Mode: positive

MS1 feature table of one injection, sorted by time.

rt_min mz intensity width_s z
12.20 677.233 4.7e1 4 -
12.20 277.179 4.2e1 13 -
12.20 672.274 4.1e1 16 -
12.21 427.706 5.2e1 23 1
12.22 140.995 9.0e1 16 -
12.22 687.284 6.6e1 6 -
12.23 523.249 5.8e1 26 -
12.23 656.282 4.9e1 3 -
12.23 597.417 4.5e1 11 -
12.23 469.272 4.4e1 9 -
12.24 638.277 4.9e1 3 -
12.24 425.194 4.7e1 7 -
12.24 600.438 3.8e1 5 -
12.25 616.412 4.0e1 17 -
12.26 599.424 8.8e1 25 -
12.26 141.985 5.0e1 7 -
12.27 776.462 6.6e1 14 -
12.27 686.281 5.1e1 8 -
12.27 140.951 4.6e1 14 -
12.27 792.475 4.6e1 14 -
12.27 879.403 3.9e1 7 -
12.28 847.468 7.7e1 5 -
12.28 416.684 7.1e1 4 -
12.28 501.351 4.2e1 5 -
12.29 417.182 8.5e1 5 -
12.29 397.384 5.9e1 7 -
12.29 349.133 5.9e1 12 -
12.29 863.465 4.7e1 3 -
12.29 456.192 3.8e1 10 -
12.30 798.453 4.4e1 12 -
12.30 461.326 4.1e1 3 -
12.30 877.391 4.1e1 6 -
12.31 522.747 5.1e1 14 1
12.31 133.975 5.0e1 17 -
12.31 469.278 4.4e1 12 -
12.33 417.186 8.9e1 4 2
12.33 793.473 4.2e1 8 -
12.34 182.961 1.0e2 83 -
12.34 757.455 5.3e1 24 -
12.35 881.421 6.7e1 11 -
12.35 279.159 7.6e1 6 -
12.35 842.522 7.1e1 30 -
12.35 536.244 3.8e1 15 -
12.36 627.441 7.3e1 11 -
12.36 702.255 4.3e1 3 -
12.36 142.992 4.0e1 5 -
12.37 442.203 1.1e2 28 2
12.37 721.235 7.6e1 9 1
12.37 629.411 4.4e1 16 -
12.37 647.411 4.3e1 6 -
12.37 383.251 4.2e1 8 -
12.37 633.415 3.9e1 4 -
12.38 599.413 4.9e1 8 -
12.38 843.526 4.7e1 6 -
12.38 219.990 4.7e1 11 -
12.38 100.959 4.2e1 16 -
12.39 631.414 8.3e1 18 -
12.39 882.423 3.9e1 7 -
12.40 243.883 9.1e1 4 1
12.40 279.155 7.7e1 5 -
12.40 397.379 4.5e1 14 -
12.41 671.271 8.2e1 21 1
12.41 186.980 6.4e1 16 -
12.41 596.405 4.1e1 9 -
12.41 278.043 3.9e1 7 -
12.41 689.259 1.2e2 9 -
12.41 140.990 1.1e2 8 -
12.41 843.535 4.7e1 7 -
12.41 815.450 4.3e1 10 1
12.42 638.273 1.5e2 28 -
12.42 182.961 9.9e1 6 -
12.42 527.240 9.9e1 29 -
12.42 655.274 7.2e1 20 -
12.42 690.252 7.0e1 4 -
12.42 863.458 5.8e1 8 -
12.42 425.189 5.1e1 21 2
12.42 848.484 4.8e1 8 -
12.42 849.439 4.6e1 9 -
12.43 674.237 1.2e2 8 -
12.43 757.455 7.8e1 16 -
12.43 686.275 5.1e1 11 -
12.43 673.459 4.6e1 13 -
12.44 597.408 9.0e1 4 1
12.44 515.332 7.6e1 23 1
12.44 815.456 5.3e1 15 -
12.44 533.351 4.7e1 5 -
12.45 641.436 1.1e2 15 -
12.45 528.238 6.9e1 19 2
12.45 276.051 6.7e1 11 -
12.45 527.742 5.7e1 18 -
12.45 616.422 3.8e1 13 -
12.46 627.436 7.3e1 10 -
12.46 641.279 6.9e1 10 -
12.46 205.085 4.8e1 17 -
12.46 383.255 4.6e1 27 -
12.46 701.247 4.4e1 6 -
12.48 676.230 6.8e1 9 1
12.48 721.242 6.2e1 4 -
12.48 623.425 5.4e1 12 -
12.48 642.442 5.2e1 9 1
12.49 243.883 9.5e1 19 -
12.49 409.266 6.1e1 7 -
12.50 674.229 1.0e2 3 -
12.51 597.421 7.3e1 5 -
12.52 685.260 5.0e1 13 -
12.52 672.262 3.9e1 5 -
12.52 669.253 5.1e1 8 -
12.52 219.986 4.6e1 5 -
12.53 140.994 7.3e1 6 -
12.53 660.228 5.8e1 8 -
12.53 442.703 5.0e1 17 -
12.53 677.233 4.1e1 5 -
12.53 848.469 3.8e1 3 -
12.54 674.219 6.9e1 4 -
12.54 416.190 5.4e1 22 2
12.54 653.267 4.3e1 11 1
12.54 789.461 3.9e1 5 -
12.55 675.235 1.4e2 11 -
12.56 757.446 6.1e1 6 -
12.56 703.263 5.7e1 4 -
12.57 671.273 6.6e1 8 -
12.57 642.441 4.6e1 12 -
12.57 133.975 4.2e1 15 -
12.57 133.973 4.3e1 5 -
12.57 520.229 3.9e1 5 2
12.58 689.277 7.3e1 5 -
12.59 141.983 4.0e1 7 -
12.60 279.157 9.6e1 19 -
12.60 863.469 4.4e1 6 -
12.61 673.450 4.9e1 4 -
12.61 616.413 4.0e1 3 -
12.62 276.052 7.7e1 18 -
12.62 881.427 6.0e1 9 -
12.63 848.480 5.4e1 3 -
12.63 623.430 5.0e1 6 -
12.63 147.935 8.7e1 4 -
12.63 140.995 7.7e1 5 -
12.65 479.206 5.8e1 12 -
12.65 205.087 4.5e1 8 -
12.65 513.354 3.9e1 8 -
12.66 547.367 8.1e1 3 1
12.66 757.442 6.9e1 3 -
12.67 383.162 1.1e2 9 -
12.67 140.991 9.8e1 2 -
12.67 691.398 4.8e1 3 -
12.68 469.276 9.7e1 30 -
12.68 596.407 5.7e1 4 -
12.68 843.508 5.4e1 6 -
12.68 219.991 4.7e1 10 -
12.68 847.476 1.0e2 30 -
12.68 597.405 7.8e1 7 -
12.68 881.435 7.7e1 8 1
12.68 483.258 6.2e1 6 -
12.68 832.449 4.8e1 4 -
12.69 478.204 9.4e1 29 -
12.69 789.453 5.3e1 3 -
12.69 909.407 4.9e1 4 -
12.69 383.663 3.8e1 7 -
12.70 547.358 7.5e1 13 -
12.70 384.163 5.9e1 20 -
12.70 856.405 4.3e1 13 1
12.71 845.441 9.2e1 5 -
12.71 557.382 8.0e1 21 -
12.71 616.417 5.6e1 17 -
12.71 381.156 5.4e1 11 -
12.71 839.535 5.0e1 6 -
12.72 845.448 1.0e2 12 1
12.72 863.429 1.0e2 7 -
12.72 757.460 7.2e1 4 -
12.72 852.537 6.1e1 2 -
12.72 461.320 5.8e1 12 -
12.72 478.703 5.5e1 21 -
12.72 479.201 5.4e1 5 -
12.72 848.480 5.3e1 6 -
12.72 921.483 4.2e1 14 -
12.73 671.266 7.9e1 4 -
12.73 687.281 5.7e1 14 -
12.73 907.542 5.7e1 10 -
12.73 478.710 5.4e1 5 -
12.73 349.133 4.4e1 4 -
12.74 409.270 1.3e2 10 1
12.74 631.411 7.7e1 16 -
12.74 434.193 6.4e1 10 -
12.74 732.401 5.9e1 19 -
12.74 811.335 5.1e1 5 -
12.74 727.444 4.6e1 22 -
12.74 642.450 4.2e1 7 -
12.74 815.450 6.8e1 7 -
12.74 186.978 5.5e1 6 -
12.74 865.409 5.5e1 6 -
12.75 671.273 7.4e1 14 -
12.75 530.349 6.9e1 6 -
12.75 111.520 5.6e1 5 -
12.75 598.417 4.2e1 16 -
12.76 673.293 1.2e2 9 -
12.76 596.402 7.7e1 9 -
12.76 807.483 5.9e1 4 -
12.76 817.476 5.2e1 8 -
12.76 839.512 4.3e1 6 -
12.77 689.283 9.3e1 15 -
